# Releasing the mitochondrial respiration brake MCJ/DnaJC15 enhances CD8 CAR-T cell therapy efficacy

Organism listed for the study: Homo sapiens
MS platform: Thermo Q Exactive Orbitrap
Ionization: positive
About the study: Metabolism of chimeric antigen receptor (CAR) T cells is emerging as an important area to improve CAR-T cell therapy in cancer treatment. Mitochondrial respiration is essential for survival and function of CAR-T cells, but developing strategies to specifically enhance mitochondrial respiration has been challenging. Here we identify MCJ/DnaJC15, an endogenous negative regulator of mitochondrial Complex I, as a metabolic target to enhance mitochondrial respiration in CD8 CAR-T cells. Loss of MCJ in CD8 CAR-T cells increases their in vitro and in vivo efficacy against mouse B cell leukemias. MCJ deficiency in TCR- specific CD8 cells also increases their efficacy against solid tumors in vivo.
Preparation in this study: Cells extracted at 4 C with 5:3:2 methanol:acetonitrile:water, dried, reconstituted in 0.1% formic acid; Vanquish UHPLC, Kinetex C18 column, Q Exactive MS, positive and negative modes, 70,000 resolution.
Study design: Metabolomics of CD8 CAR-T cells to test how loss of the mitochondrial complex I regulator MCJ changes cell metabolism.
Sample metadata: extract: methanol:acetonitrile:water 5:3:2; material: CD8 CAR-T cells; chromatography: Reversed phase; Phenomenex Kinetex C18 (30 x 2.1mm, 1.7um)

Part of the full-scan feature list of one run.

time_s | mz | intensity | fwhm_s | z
12 | 338.902 | 1.9e5 | 2 | -
12 | 427.095 | 1.6e5 | 2 | -
12 | 144.982 | 3.2e6 | 1 | -
12 | 146.980 | 1.6e6 | 1 | -
12 | 265.112 | 1.1e6 | 3 | -
12 | 229.118 | 8.2e5 | 2 | 1
12 | 121.966 | 7.1e5 | 1 | -
12 | 370.839 | 5.5e5 | 3 | -
12 | 123.964 | 3.7e5 | 1 | -
12 | 103.955 | 3.0e5 | 1 | -
12 | 120.966 | 2.7e5 | 3 | -
12 | 347.156 | 2.1e5 | 2 | -
12 | 298.901 | 2.1e5 | 3 | -
12 | 174.087 | 1.9e5 | 2 | -
13 | 118.086 | 5.0e6 | 2 | 1
13 | 98.984 | 2.7e6 | 3 | -
13 | 144.048 | 3.5e5 | 2 | -
13 | 122.071 | 2.5e5 | 3 | -
13 | 445.826 | 2.2e5 | 4 | -
13 | 355.852 | 1.6e5 | 3 | 3
13 | 348.070 | 7.6e6 | 1 | 1
13 | 150.055 | 4.9e6 | 2 | 1
13 | 158.118 | 2.0e6 | 1 | -
13 | 293.098 | 7.7e5 | 3 | -
13 | 146.092 | 7.2e5 | 1 | -
13 | 112.050 | 6.5e5 | 1 | -
13 | 332.562 | 6.1e5 | 1 | -
13 | 136.062 | 5.7e5 | 2 | -
13 | 370.052 | 4.5e5 | 1 | -
13 | 418.193 | 4.3e5 | 2 | 1
13 | 261.119 | 4.1e5 | 1 | -
13 | 586.169 | 2.8e5 | 1 | -
13 | 140.011 | 2.7e5 | 4 | -
13 | 122.060 | 2.7e5 | 1 | -
13 | 128.071 | 2.2e5 | 2 | -
13 | 457.105 | 2.1e5 | 2 | -
13 | 223.064 | 1.9e5 | 19 | -
13 | 430.862 | 1.8e5 | 3 | -
13 | 367.959 | 1.8e5 | 2 | -
13 | 416.872 | 1.8e5 | 4 | -
13 | 150.058 | 1.1e7 | 1 | 1
13 | 123.055 | 8.1e6 | 1 | 1
13 | 168.066 | 4.2e6 | 1 | -
13 | 133.032 | 3.0e6 | 2 | -
13 | 664.116 | 1.9e6 | 1 | 1
13 | 204.123 | 1.4e6 | 1 | -
13 | 104.053 | 1.1e6 | 1 | -
13 | 200.103 | 9.9e5 | 1 | -
13 | 348.857 | 9.5e5 | 3 | -
13 | 103.131 | 8.9e5 | 1 | -
13 | 262.128 | 8.2e5 | 1 | -
13 | 211.980 | 5.9e5 | 2 | -
13 | 169.036 | 5.6e5 | 1 | -
13 | 268.891 | 4.5e5 | 4 | -
13 | 280.139 | 4.4e5 | 1 | -
13 | 253.006 | 3.5e5 | 2 | -
13 | 250.880 | 2.7e5 | 4 | -
13 | 170.097 | 2.6e5 | 32 | -
13 | 213.978 | 2.6e5 | 2 | -
13 | 389.884 | 2.4e5 | 4 | -
13 | 357.160 | 2.1e5 | 2 | -
13 | 189.087 | 2.0e5 | 1 | -
13 | 332.885 | 1.8e5 | 5 | -
13 | 255.005 | 1.6e5 | 1 | -
14 | 137.046 | 1.3e7 | 1 | 1
14 | 183.076 | 1.3e6 | 1 | -
14 | 138.043 | 2.0e5 | 1 | -
14 | 219.098 | 1.9e5 | 2 | -
14 | 155.082 | 1.9e5 | 2 | -
14 | 102.055 | 1.7e5 | 5 | -
14 | 202.180 | 1.9e6 | 1 | -
14 | 291.907 | 9.9e5 | 11 | -
14 | 193.930 | 8.8e5 | 18 | -
14 | 148.043 | 4.0e5 | 2 | -
14 | 170.081 | 3.8e5 | 1 | -
14 | 229.155 | 3.2e5 | 1 | -
14 | 156.077 | 2.5e5 | 1 | -
14 | 276.101 | 2.4e5 | 2 | -
14 | 166.053 | 1.7e5 | 2 | -
14 | 152.071 | 1.6e5 | 2 | -
14 | 130.050 | 1.7e7 | 1 | 1
14 | 266.113 | 1.2e6 | 1 | -
14 | 84.044 | 9.1e5 | 1 | -
14 | 260.124 | 7.5e5 | 1 | -
14 | 204.134 | 6.6e5 | 1 | -
14 | 121.040 | 6.1e5 | 1 | -
14 | 613.159 | 5.2e5 | 1 | -
14 | 153.041 | 4.3e5 | 1 | -
14 | 379.923 | 2.8e5 | 1 | -
14 | 152.032 | 2.6e5 | 1 | -
14 | 281.946 | 2.1e5 | 1 | -
14 | 171.076 | 2.0e5 | 1 | -
14 | 263.160 | 1.8e5 | 1 | -
15 | 86.096 | 2.1e5 | 2 | -
15 | 344.134 | 2.1e5 | 1 | -
15 | 213.123 | 2.0e5 | 1 | -
15 | 182.081 | 2.3e7 | 1 | 1
15 | 165.055 | 8.8e6 | 1 | 1
15 | 136.076 | 5.8e6 | 1 | 1
15 | 198.087 | 4.6e6 | 1 | 1
15 | 290.123 | 2.5e6 | 1 | 1
15 | 123.044 | 1.4e6 | 1 | -
15 | 147.044 | 1.4e6 | 1 | -
15 | 119.049 | 9.5e5 | 1 | -
15 | 204.063 | 7.3e5 | 1 | -
15 | 138.066 | 5.6e5 | 1 | -
15 | 180.077 | 4.6e5 | 1 | -
15 | 431.954 | 4.1e5 | 1 | -
15 | 285.029 | 3.7e5 | 1 | 1
15 | 118.065 | 3.4e5 | 1 | -
15 | 333.977 | 3.3e5 | 1 | -
15 | 319.039 | 2.2e5 | 1 | -
15 | 271.977 | 1.8e5 | 1 | -
15 | 91.054 | 1.7e5 | 1 | -
15 | 95.049 | 1.6e5 | 1 | -
15 | 137.046 | 5.5e6 | 2 | 1
15 | 297.057 | 2.5e6 | 1 | 1
15 | 276.144 | 1.1e6 | 1 | 1
15 | 294.154 | 8.0e5 | 2 | 1
15 | 87.100 | 7.4e5 | 1 | -
15 | 269.088 | 5.0e5 | 1 | -
15 | 372.036 | 2.5e5 | 1 | -
15 | 154.084 | 2.5e5 | 2 | -
15 | 194.118 | 2.4e5 | 4 | -
15 | 199.180 | 1.8e5 | 1 | -
16 | 132.102 | 3.3e7 | 2 | 1
16 | 381.975 | 5.8e5 | 1 | 1
16 | 283.998 | 5.3e5 | 1 | -
16 | 152.057 | 4.3e5 | 1 | -
16 | 217.082 | 3.3e5 | 2 | -
16 | 403.957 | 1.9e5 | 1 | -
16 | 221.998 | 1.6e5 | 1 | -
16 | 354.079 | 2.5e5 | 2 | -
16 | 263.024 | 2.4e5 | 2 | -
16 | 325.025 | 2.1e5 | 2 | -
16 | 235.050 | 1.8e5 | 2 | -
17 | 149.023 | 6.6e6 | 24 | 1
17 | 218.139 | 1.1e6 | 2 | -
17 | 151.097 | 2.9e5 | 2 | -
17 | 121.966 | 4.7e5 | 3 | -
17 | 211.941 | 3.4e5 | 18 | -
17 | 123.964 | 2.1e5 | 3 | -
17 | 144.982 | 3.2e6 | 7 | 1
17 | 288.108 | 6.6e5 | 1 | -
17 | 195.968 | 1.9e5 | 16 | -
18 | 229.907 | 4.3e5 | 11 | -
18 | 332.933 | 4.1e5 | 12 | -
18 | 218.085 | 3.0e5 | 2 | -
18 | 177.958 | 2.1e5 | 17 | -
18 | 275.934 | 2.0e5 | 12 | -
18 | 270.933 | 2.0e5 | 8 | -
18 | 127.050 | 1.7e5 | 1 | -
18 | 239.175 | 2.0e6 | 1 | 1
18 | 310.128 | 3.6e5 | 1 | -
18 | 328.139 | 3.6e5 | 1 | -
18 | 267.097 | 1.7e5 | 1 | -
18 | 166.086 | 4.4e7 | 1 | 1
18 | 120.081 | 2.8e7 | 1 | 1
18 | 103.054 | 1.4e6 | 1 | -
18 | 118.065 | 1.3e6 | 1 | -
18 | 149.060 | 9.8e5 | 1 | -
18 | 269.034 | 5.0e5 | 1 | -
18 | 317.982 | 4.8e5 | 1 | -
18 | 255.982 | 4.2e5 | 1 | -
18 | 415.959 | 2.9e5 | 1 | -
18 | 250.039 | 1.9e5 | 1 | -
19 | 195.123 | 1.8e6 | 1 | -
19 | 220.118 | 1.7e7 | 1 | 1
19 | 202.107 | 2.0e6 | 1 | 1
19 | 242.100 | 1.1e6 | 1 | -
19 | 184.097 | 1.1e6 | 1 | -
19 | 100.076 | 6.6e5 | 18 | 1
19 | 467.695 | 3.7e5 | 1 | 2
19 | 329.029 | 3.1e5 | 1 | -
19 | 206.139 | 3.0e5 | 1 | -
19 | 458.689 | 2.4e5 | 1 | -
19 | 212.143 | 1.9e5 | 31 | -
20 | 302.196 | 1.8e6 | 1 | 1
20 | 218.984 | 7.6e5 | 13 | -
20 | 232.154 | 6.9e5 | 2 | 1
20 | 263.103 | 2.3e5 | 2 | -
20 | 113.107 | 2.1e5 | 29 | -
20 | 203.007 | 1.9e5 | 13 | -
21 | 243.183 | 6.5e5 | 2 | 2
21 | 298.097 | 3.3e5 | 2 | -
21 | 284.207 | 1.9e5 | 2 | -
22 | 239.149 | 1.4e6 | 2 | 1
22 | 234.957 | 1.7e6 | 20 | 1
22 | 172.956 | 1.3e6 | 17 | 1
22 | 131.930 | 2.3e5 | 16 | -
23 | 188.071 | 1.4e7 | 2 | 1
23 | 205.097 | 5.9e6 | 1 | 1
23 | 146.060 | 2.0e6 | 2 | -
23 | 144.081 | 1.7e6 | 2 | -
23 | 118.065 | 1.2e6 | 2 | -
23 | 170.060 | 6.9e5 | 2 | -
23 | 227.079 | 5.1e5 | 1 | -
23 | 159.092 | 5.1e5 | 2 | -
23 | 308.045 | 2.7e5 | 2 | -
23 | 132.081 | 2.5e5 | 2 | -
